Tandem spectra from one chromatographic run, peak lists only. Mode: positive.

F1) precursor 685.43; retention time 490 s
Peak m/z	685.43	496.77	510.34	420.86	682.77	682.81	683.67	391.18	331.21	646.80
rel_int	100	19	18	18	18	18	18	17	17	17

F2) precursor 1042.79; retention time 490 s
Peak m/z	226.95	158.96	430.92	363.93	158.70	362.97	125.43	431.92	188.23	1042.73
rel_int	100	20	20	18	17	17	16	16	16	16

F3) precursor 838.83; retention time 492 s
Peak m/z	226.95	430.91	362.93	158.96	160.98	592.74	157.37	517.38	321.18	626.75
rel_int	100	43	23	19	17	17	15	15	14	14

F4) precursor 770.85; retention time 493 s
Peak m/z	226.95	158.96	275.13	346.86	430.91	604.75	48.64	159.08	573.59	727.80
rel_int	100	53	25	23	23	22	21	21	21	21

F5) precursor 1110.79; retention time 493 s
Peak m/z	226.95	430.92	793.78	498.93	645.73	158.96	491.10	820.79	385.28	714.09
rel_int	100	75	46	44	44	43	38	36	33	33

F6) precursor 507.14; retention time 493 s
Peak m/z	371.18	371.16	505.22	107.09	505.29	301.20	376.88	413.16	116.11	158.96
rel_int	100	90	75	68	66	64	61	61	60	58

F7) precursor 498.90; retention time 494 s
Peak m/z	158.97	301.13	181.08	322.85	152.98	184.89	227.95	184.92	288.93	223.08
rel_int	100	43	37	37	35	35	35	32	32	31

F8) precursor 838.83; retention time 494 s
Peak m/z	226.95	158.96	362.93	430.91	294.94	343.23	239.11	155.70	234.20	505.78
rel_int	100	61	59	29	24	21	19	17	17	17

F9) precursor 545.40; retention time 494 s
Peak m/z	545.40	510.35	329.19	324.87	528.45	389.30	140.14	308.93	71.31	344.82
rel_int	100	44	42	40	39	38	36	35	34	34

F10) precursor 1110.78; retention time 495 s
Peak m/z	226.95	430.91	445.35	94.41	174.95	271.98	158.97	294.95	362.93	635.86
rel_int	100	51	32	19	19	19	19	19	19	19

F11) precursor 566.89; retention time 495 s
Peak m/z	226.95	158.96	365.20	565.36	532.89	68.02	220.94	367.91	165.05	230.99
rel_int	100	77	35	34	34	32	32	32	29	29

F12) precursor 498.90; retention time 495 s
Peak m/z	158.97	226.95	77.16	496.81	226.47	334.26	90.97	162.94	230.92	304.85
rel_int	100	62	45	40	36	36	35	35	32	31

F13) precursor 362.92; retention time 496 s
Peak m/z	158.96	226.95	90.97	211.03	226.99	360.19	169.97	48.09	361.33	321.24
rel_int	100	73	50	44	41	33	31	29	28	27

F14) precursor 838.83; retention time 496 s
Peak m/z	226.96	158.96	362.92	227.00	430.90	836.80	294.94	432.91	80.30	546.84
rel_int	100	35	21	18	17	17	16	15	15	14

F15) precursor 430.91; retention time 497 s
Peak m/z	158.96	431.29	287.03	311.31	158.99	329.21	80.58	159.97	263.24	252.88
rel_int	100	51	50	50	49	46	44	43	41	40

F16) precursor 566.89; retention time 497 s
Peak m/z	158.97	226.95	195.14	140.97	143.24	499.29	322.87	81.22	254.90	314.33
rel_int	100	91	22	21	20	19	18	18	18	18

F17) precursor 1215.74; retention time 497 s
Peak m/z	1215.75	132.85	1160.96	557.43	1160.71	366.62	633.47	966.65	1090.56	437.19
rel_int	100	18	17	16	16	15	15	15	15	14

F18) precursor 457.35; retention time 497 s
Peak m/z	457.34	255.05	457.40	184.88	402.27	140.96	406.59	432.81	184.90	233.11
rel_int	100	32	30	29	29	28	26	26	25	25

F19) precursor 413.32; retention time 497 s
Peak m/z	413.33	230.93	371.19	347.29	162.93	325.28	62.36	225.36	325.11	240.90
rel_int	100	24	24	24	21	21	20	19	19	18

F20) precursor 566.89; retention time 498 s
Peak m/z	158.96	226.95	63.57	136.89	91.98	535.86	427.33	184.88	90.97	176.97
rel_int	100	76	30	30	28	28	25	24	22	22

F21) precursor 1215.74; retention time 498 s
Peak m/z	1215.75	1159.70	226.95	648.74	674.24	936.63	1203.61	1160.72	1215.94	599.42
rel_int	100	28	25	16	16	16	16	15	15	14

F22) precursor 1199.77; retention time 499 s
Peak m/z	1199.78	226.95	859.71	107.97	227.95	749.19	794.15	371.16	826.75	349.06
rel_int	100	28	14	13	13	13	13	13	13	13

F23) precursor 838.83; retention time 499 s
Peak m/z	226.95	158.97	362.93	430.91	227.95	294.94	339.70	98.13	431.92	835.48
rel_int	100	51	51	37	25	21	18	17	17	17

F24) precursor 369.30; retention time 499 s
Peak m/z	369.30	369.42	95.09	369.46	137.03	322.85	166.32	93.43	324.32	285.00
rel_int	100	56	49	36	35	33	28	26	26	23

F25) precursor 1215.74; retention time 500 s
Peak m/z	1215.74	226.95	835.96	159.97	158.96	900.26	1011.25	503.40	656.60	660.77
rel_int	100	34	22	21	19	18	18	17	17	17

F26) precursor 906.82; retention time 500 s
Peak m/z	226.95	362.94	158.96	362.92	294.94	430.92	513.64	738.40	102.76	903.57
rel_int	100	46	39	37	33	32	19	18	17	16

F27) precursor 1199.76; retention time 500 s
Peak m/z	1199.77	219.17	226.95	362.93	733.43	852.78	221.14	990.80	624.92	698.28
rel_int	100	22	18	18	14	11	11	11	10	10

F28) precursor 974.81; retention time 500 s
Peak m/z	226.95	362.92	158.96	566.92	430.91	218.11	366.90	227.95	329.16	264.98
rel_int	100	53	40	33	28	24	24	21	21	21

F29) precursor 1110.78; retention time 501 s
Peak m/z	226.95	362.93	430.91	346.32	99.17	406.93	469.28	498.90	642.72	852.80
rel_int	100	51	40	23	22	22	22	22	21	20

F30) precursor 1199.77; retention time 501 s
Peak m/z	1199.77	219.17	220.17	158.97	590.42	1199.93	226.95	647.77	921.59	593.71
rel_int	100	24	20	19	16	15	15	15	12	11

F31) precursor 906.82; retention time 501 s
Peak m/z	226.95	158.96	902.59	362.92	430.92	903.17	216.92	613.97	88.07	69.86
rel_int	100	34	31	23	19	18	17	17	15	14

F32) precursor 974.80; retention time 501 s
Peak m/z	226.95	430.91	158.97	362.93	431.90	298.91	622.31	842.71	227.96	87.89
rel_int	100	58	29	28	23	19	16	15	14	14

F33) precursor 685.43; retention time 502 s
Peak m/z	685.44	685.53	226.95	158.97	683.62	638.72	625.50	287.20	352.87	366.85
rel_int	100	21	21	17	17	16	16	15	14	14

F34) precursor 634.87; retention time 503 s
Peak m/z	226.95	158.96	262.95	431.28	107.20	456.86	513.81	207.06	53.76	598.89
rel_int	100	36	13	13	13	13	12	12	12	12

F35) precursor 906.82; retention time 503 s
Peak m/z	226.95	362.92	158.96	430.92	451.88	223.12	332.15	903.60	277.19	904.14
rel_int	100	47	20	19	15	15	14	14	13	13

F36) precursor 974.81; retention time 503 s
Peak m/z	226.95	362.93	430.91	158.96	109.48	909.66	248.94	110.80	192.51	294.94
rel_int	100	39	26	26	20	20	19	18	18	17

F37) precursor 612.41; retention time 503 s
Peak m/z	612.41	158.96	440.58	610.40	268.98	608.74	437.23	269.86	302.90	513.75
rel_int	100	30	22	21	20	20	19	18	18	17

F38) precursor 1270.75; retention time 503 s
Peak m/z	226.95	158.96	1202.76	430.92	1158.69	1199.78	831.27	1157.68	1200.83	219.18
rel_int	100	70	61	58	58	52	51	50	50	49

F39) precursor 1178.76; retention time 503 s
Peak m/z	226.95	362.92	430.92	430.92	285.12	566.88	202.70	1011.93	691.79	980.98
rel_int	100	48	44	41	34	29	29	28	27	25

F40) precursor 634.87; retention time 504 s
Peak m/z	226.95	158.96	227.95	563.38	635.08	610.55	487.30	634.94	244.89	361.15
rel_int	100	93	20	19	19	18	17	17	14	14

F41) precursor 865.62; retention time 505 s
Peak m/z	865.63	301.21	184.89	375.25	115.54	183.07	622.86	679.44	201.11	865.90
rel_int	100	97	42	42	42	42	39	39	38	38

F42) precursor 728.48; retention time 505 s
Peak m/z	685.43	686.43	687.45	320.87	695.47	728.52	531.53	562.87	445.38	165.06
rel_int	100	68	39	17	16	15	14	14	14	13

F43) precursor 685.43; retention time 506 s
Peak m/z	685.44	683.62	135.01	682.77	433.26	499.33	301.19	531.41	683.54	289.15
rel_int	100	12	10	10	10	9	8	8	8	8

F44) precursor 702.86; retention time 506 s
Peak m/z	226.95	158.97	362.93	543.42	430.28	668.40	418.26	682.43	366.90	265.17
rel_int	100	92	41	34	32	32	30	30	29	28

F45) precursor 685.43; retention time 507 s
Peak m/z	685.44	685.57	683.56	685.61	293.17	291.20	130.34	302.42	384.86	303.14
rel_int	100	21	18	18	13	13	12	12	12	12

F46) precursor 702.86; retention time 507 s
Peak m/z	226.95	158.97	227.96	301.21	362.92	63.61	702.71	56.35	670.45	319.16
rel_int	100	67	34	30	28	27	24	23	21	20

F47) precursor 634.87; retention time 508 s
Peak m/z	226.95	158.96	634.89	609.46	164.20	227.96	403.32	485.40	634.52	107.09
rel_int	100	60	17	15	15	14	14	14	14	13

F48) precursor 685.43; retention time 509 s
Peak m/z	685.43	648.93	149.13	412.84	67.27	347.19	649.84	320.87	66.11	147.00
rel_int	100	21	20	19	18	17	17	17	16	16

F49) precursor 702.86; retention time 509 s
Peak m/z	226.95	158.96	227.39	291.20	158.69	637.51	118.05	614.37	700.55	97.70
rel_int	100	52	12	12	11	11	11	10	10	10

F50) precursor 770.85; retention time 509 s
Peak m/z	226.95	362.93	430.92	158.96	432.90	107.03	750.86	427.32	82.14	695.80
rel_int	100	26	23	18	14	13	13	12	11	11

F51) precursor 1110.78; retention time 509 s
Peak m/z	226.95	430.91	566.89	362.92	158.96	498.90	432.94	552.45	51.50	123.12
rel_int	100	61	52	35	26	23	21	18	17	17

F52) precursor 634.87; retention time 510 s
Peak m/z	226.95	158.97	90.97	199.10	634.93	158.93	589.36	128.33	361.15	227.95
rel_int	100	86	24	24	22	20	20	19	19	18

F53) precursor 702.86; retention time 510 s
Peak m/z	226.95	158.96	641.55	119.39	677.45	100.57	346.24	123.97	339.07	545.38
rel_int	100	38	13	12	11	11	10	10	10	9

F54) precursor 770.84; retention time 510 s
Peak m/z	226.95	158.96	362.92	767.00	749.18	183.24	748.46	640.52	738.51	98.39
rel_int	100	41	30	14	14	14	14	12	12	11

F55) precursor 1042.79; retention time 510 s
Peak m/z	226.95	430.91	362.93	294.93	814.04	184.90	228.98	158.96	357.15	413.08
rel_int	100	66	51	33	27	26	25	25	24	24

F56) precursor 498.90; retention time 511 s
Peak m/z	158.96	226.95	227.97	78.72	162.95	182.89	496.35	497.25	177.13	355.25
rel_int	100	28	23	22	21	21	20	20	19	19

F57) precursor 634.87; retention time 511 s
Peak m/z	226.95	158.96	227.95	213.11	610.40	524.79	632.62	630.45	355.16	144.93
rel_int	100	57	32	29	27	25	25	24	24	23

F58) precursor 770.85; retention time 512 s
Peak m/z	226.95	158.96	227.95	768.66	362.92	748.54	628.43	90.98	294.94	100.41
rel_int	100	61	37	17	16	16	16	15	15	14

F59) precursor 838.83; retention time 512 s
Peak m/z	226.95	362.93	158.97	430.92	838.57	227.95	277.19	294.94	794.84	739.48
rel_int	100	36	27	14	13	11	8	8	7	7

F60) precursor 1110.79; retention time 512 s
Peak m/z	226.95	430.91	158.97	225.05	667.96	641.18	867.59	917.60	227.95	45.63
rel_int	100	70	36	24	20	18	18	18	18	17

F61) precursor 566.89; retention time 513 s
Peak m/z	226.95	158.97	434.59	227.96	283.26	283.29	499.37	564.41	227.58	193.97
rel_int	100	33	24	24	22	21	21	21	21	20

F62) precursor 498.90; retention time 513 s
Peak m/z	226.96	158.97	496.34	252.88	496.85	422.38	93.33	159.01	49.60	75.55
rel_int	100	82	56	50	47	45	43	41	39	37

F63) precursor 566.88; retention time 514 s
Peak m/z	158.96	226.95	498.37	259.03	90.99	564.34	48.55	371.17	563.40	564.38
rel_int	100	100	28	28	26	26	24	24	24	23

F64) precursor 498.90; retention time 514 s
Peak m/z	158.96	497.33	226.95	230.93	175.36	373.30	361.20	184.89	226.99	342.86
rel_int	100	25	22	17	17	16	15	15	15	15

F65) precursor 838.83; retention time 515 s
Peak m/z	226.95	158.96	362.93	430.92	294.93	383.57	703.55	97.58	720.45	437.90
rel_int	100	61	50	30	24	19	19	19	19	19

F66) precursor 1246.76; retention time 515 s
Peak m/z	362.93	226.95	566.89	936.82	762.72	430.90	841.30	1104.61	632.45	875.78
rel_int	100	79	35	31	30	29	29	28	27	26

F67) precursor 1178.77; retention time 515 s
Peak m/z	226.95	430.92	158.97	774.85	634.87	788.74	498.92	532.35	843.54	585.94
rel_int	100	90	51	42	40	40	40	36	35	33

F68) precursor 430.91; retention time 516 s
Peak m/z	158.96	311.29	226.95	263.20	169.07	431.26	75.23	375.32	304.86	90.98
rel_int	100	56	52	35	34	34	33	32	30	29

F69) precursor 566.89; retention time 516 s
Peak m/z	158.96	226.95	564.36	565.38	162.02	94.95	87.73	298.91	178.99	58.39
rel_int	100	94	35	31	24	24	23	22	22	22

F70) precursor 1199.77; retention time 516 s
Peak m/z	1199.77	226.94	219.17	243.95	839.81	923.58	293.15	875.24	220.20	922.60
rel_int	100	37	24	20	17	16	15	15	15	15

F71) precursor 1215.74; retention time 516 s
Peak m/z	1215.75	158.97	226.95	420.82	216.94	609.31	160.97	563.94	972.72	1034.15
rel_int	100	91	56	45	40	38	38	36	35	34

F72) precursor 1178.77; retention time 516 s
Peak m/z	226.95	430.91	362.94	498.90	141.33	158.97	798.85	104.62	413.12	634.88
rel_int	100	77	70	43	32	31	27	27	26	26

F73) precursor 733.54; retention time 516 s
Peak m/z	733.55	733.54	226.95	158.96	193.56	200.95	700.71	730.72	349.16	381.24
rel_int	100	84	81	48	38	36	36	35	34	33

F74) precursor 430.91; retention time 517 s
Peak m/z	226.95	90.98	240.13	360.69	158.96	429.36	311.31	128.38	90.99	184.89
rel_int	100	68	59	51	50	47	46	39	36	35

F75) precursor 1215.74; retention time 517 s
Peak m/z	1215.75	226.95	399.18	864.77	71.50	749.83	678.59	678.90	422.89	1186.73
rel_int	100	43	34	29	28	28	27	26	25	25

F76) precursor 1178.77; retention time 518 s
Peak m/z	226.95	362.92	158.97	634.88	566.90	702.87	484.97	430.91	90.98	499.90
rel_int	100	56	52	41	36	33	32	31	31	31

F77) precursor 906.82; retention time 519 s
Peak m/z	226.95	362.92	158.97	294.94	430.91	354.97	498.89	226.91	855.73	228.98
rel_int	100	67	44	44	40	22	21	20	19	17

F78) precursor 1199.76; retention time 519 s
Peak m/z	1199.77	226.95	45.36	145.00	96.44	264.02	401.18	311.16	206.03	692.23
rel_int	100	29	24	20	17	17	17	16	15	15

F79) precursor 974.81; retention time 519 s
Peak m/z	226.95	430.92	362.93	158.96	294.94	621.96	322.07	362.28	388.85	648.92
rel_int	100	28	24	16	13	12	10	10	10	10

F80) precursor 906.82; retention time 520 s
Peak m/z	226.95	158.97	362.93	430.92	294.95	634.92	177.80	72.85	159.98	904.23
rel_int	100	46	35	26	8	8	8	8	8	8

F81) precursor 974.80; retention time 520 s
Peak m/z	226.95	430.91	227.96	158.97	362.93	294.94	102.86	106.96	432.90	52.38
rel_int	100	45	30	26	25	22	15	15	15	15

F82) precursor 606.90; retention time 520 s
Peak m/z	605.37	226.95	132.99	62.38	197.23	281.20	587.38	133.09	572.31	576.42
rel_int	100	89	86	83	79	79	73	71	71	70

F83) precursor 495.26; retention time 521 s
Peak m/z	158.96	495.30	495.26	319.94	54.76	305.13	332.83	492.25	493.29	164.09
rel_int	100	70	60	33	28	26	26	26	26	25

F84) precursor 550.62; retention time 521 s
Peak m/z	550.63	431.30	547.35	230.93	547.41	331.36	548.45	223.36	298.35	123.12
rel_int	100	38	35	32	32	31	31	30	30	29

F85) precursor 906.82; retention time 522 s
Peak m/z	226.95	430.91	362.93	294.94	158.96	479.23	132.99	264.12	842.50	546.81
rel_int	100	40	37	29	21	14	14	12	12	12

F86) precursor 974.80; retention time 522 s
Peak m/z	226.95	430.91	158.96	362.93	498.89	959.17	230.93	294.93	445.08	432.93
rel_int	100	75	44	37	26	19	19	18	18	18

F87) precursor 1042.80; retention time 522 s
Peak m/z	226.95	362.93	430.91	158.97	566.88	298.91	650.78	616.30	347.26	293.14
rel_int	100	42	22	22	21	18	18	17	16	16

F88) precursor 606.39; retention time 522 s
Peak m/z	606.39	226.95	582.39	604.43	200.96	207.11	329.24	205.16	185.91	334.86
rel_int	100	47	35	32	29	28	28	27	26	26

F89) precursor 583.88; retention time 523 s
Peak m/z	559.88	158.96	184.89	268.86	334.48	284.88	582.24	527.42	583.53	245.08
rel_int	100	93	93	92	90	88	88	86	86	81

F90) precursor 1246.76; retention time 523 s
Peak m/z	226.95	158.96	90.98	498.90	364.94	362.87	566.90	631.29	159.96	524.90
rel_int	100	48	44	22	22	22	21	21	20	20

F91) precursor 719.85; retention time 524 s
Peak m/z	226.95	158.96	662.21	717.75	322.86	243.95	716.14	343.24	653.78	720.14
rel_int	100	40	32	32	31	29	28	27	27	25

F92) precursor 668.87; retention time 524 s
Peak m/z	226.95	633.89	437.18	159.97	78.00	184.89	283.27	192.93	260.88	638.89
rel_int	100	30	28	27	26	25	25	24	24	23

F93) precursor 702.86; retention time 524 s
Peak m/z	226.95	158.96	699.51	228.96	677.47	210.67	699.62	700.58	568.35	108.08
rel_int	100	38	19	18	14	14	14	13	13	13

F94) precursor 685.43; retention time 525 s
Peak m/z	685.44	683.62	683.42	682.11	214.00	639.55	685.64	470.00	557.51	109.10
rel_int	100	31	24	23	22	22	22	20	19	18

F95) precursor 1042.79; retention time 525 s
Peak m/z	226.95	430.91	158.96	362.92	226.98	607.80	130.66	489.40	216.94	796.71
rel_int	100	54	52	38	29	18	17	16	16	16

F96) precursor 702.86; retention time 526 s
Peak m/z	226.95	158.96	62.87	653.79	677.81	67.12	363.93	298.92	323.17	89.56
rel_int	100	72	13	12	12	12	11	11	11	11

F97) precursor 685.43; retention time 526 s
Peak m/z	685.43	683.62	683.54	189.84	587.51	226.95	667.80	662.08	643.75	652.94
rel_int	100	24	20	19	18	18	18	18	17	17

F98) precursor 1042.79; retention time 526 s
Peak m/z	226.95	362.93	430.92	498.90	193.08	247.21	426.81	499.90	153.12	242.92
rel_int	100	31	20	14	14	13	12	12	11	11

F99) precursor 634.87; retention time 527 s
Peak m/z	226.95	158.97	54.81	225.91	634.76	49.76	279.10	409.26	108.88	158.99
rel_int	100	78	21	18	17	17	16	16	16	16

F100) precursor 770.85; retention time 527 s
Peak m/z	226.95	158.96	430.91	362.93	489.32	199.52	362.97	116.42	407.22	768.98
rel_int	100	56	16	14	10	10	10	10	10	9

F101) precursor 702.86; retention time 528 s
Peak m/z	226.95	158.96	227.95	294.94	226.99	362.93	124.08	158.92	658.45	188.83
rel_int	100	68	22	21	20	18	14	13	13	13

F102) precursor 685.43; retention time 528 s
Peak m/z	685.44	685.65	685.56	685.60	249.12	226.95	69.79	277.15	682.44	682.78
rel_int	100	64	45	43	42	40	36	34	33	33

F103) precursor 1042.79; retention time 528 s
Peak m/z	226.95	362.92	430.91	498.90	111.44	498.93	556.75	567.00	233.07	446.36
rel_int	100	37	36	24	19	18	17	16	15	15

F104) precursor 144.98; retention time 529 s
Peak m/z	121.97	131.06	103.96	123.96	145.08	124.05	67.53	132.08	105.95
rel_int	100	32	25	25	22	17	15	13	10

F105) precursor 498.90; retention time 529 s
Peak m/z	158.97	496.85	496.82	90.98	496.33	70.64	105.07	400.89	156.13	162.94
rel_int	100	40	39	36	36	36	36	35	33	33

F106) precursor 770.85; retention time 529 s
Peak m/z	226.95	158.97	362.93	237.10	768.71	90.98	178.96	699.64	766.99	173.02
rel_int	100	81	63	37	34	32	31	30	29	27

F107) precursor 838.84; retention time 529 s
Peak m/z	226.95	158.96	362.93	294.94	170.57	430.92	803.91	76.49	198.59	111.98
rel_int	100	35	23	18	8	8	8	8	8	7

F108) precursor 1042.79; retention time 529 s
Peak m/z	226.95	430.92	362.93	294.93	498.90	158.96	634.85	52.00	443.21	430.97
rel_int	100	61	55	38	27	25	17	16	16	16

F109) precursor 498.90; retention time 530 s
Peak m/z	158.96	226.95	177.18	128.95	162.94	228.96	99.41	496.81	497.34	159.00
rel_int	100	69	32	28	27	26	26	26	25	24

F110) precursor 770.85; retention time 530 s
Peak m/z	226.95	158.96	362.92	770.99	770.56	604.69	227.96	253.53	235.14	445.38
rel_int	100	41	35	15	13	13	13	12	12	12

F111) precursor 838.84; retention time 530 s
Peak m/z	226.95	158.97	362.92	430.91	59.49	838.69	147.37	433.26	301.22	431.90
rel_int	100	59	37	26	11	11	10	10	10	10

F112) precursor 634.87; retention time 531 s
Peak m/z	226.95	158.96	153.17	283.27	466.31	186.56	159.97	496.82	558.50	311.30
rel_int	100	50	19	18	17	17	16	16	16	15

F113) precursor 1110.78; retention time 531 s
Peak m/z	226.95	430.91	362.93	158.96	566.89	294.93	254.87	835.63	155.97	132.99
rel_int	100	38	30	26	20	18	18	16	16	16

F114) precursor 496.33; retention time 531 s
Peak m/z	158.96	226.95	138.49	128.93	496.36	89.52	496.33	140.96	484.74	188.91
rel_int	100	48	27	25	24	22	20	18	18	17

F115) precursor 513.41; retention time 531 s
Peak m/z	513.40	107.97	158.96	443.23	243.96	457.37	429.29	513.49	511.58	330.24
rel_int	100	95	75	72	51	47	46	46	45	44

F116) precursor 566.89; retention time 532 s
Peak m/z	226.95	158.97	228.96	542.35	222.05	168.04	90.98	227.95	549.07	211.15
rel_int	100	68	19	16	16	15	15	15	14	13

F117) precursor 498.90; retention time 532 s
Peak m/z	158.96	235.12	496.86	83.83	123.04	226.99	497.33	159.96	253.14	338.06
rel_int	100	49	41	37	37	36	36	33	33	33

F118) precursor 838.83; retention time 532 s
Peak m/z	226.95	362.93	158.96	430.91	363.93	294.94	838.75	115.46	226.99	122.57
rel_int	100	36	29	17	14	14	10	9	8	8

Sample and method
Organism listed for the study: Actinomyces
Acquired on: maXis
Project: ICBG Stuffs Upload
MassIVE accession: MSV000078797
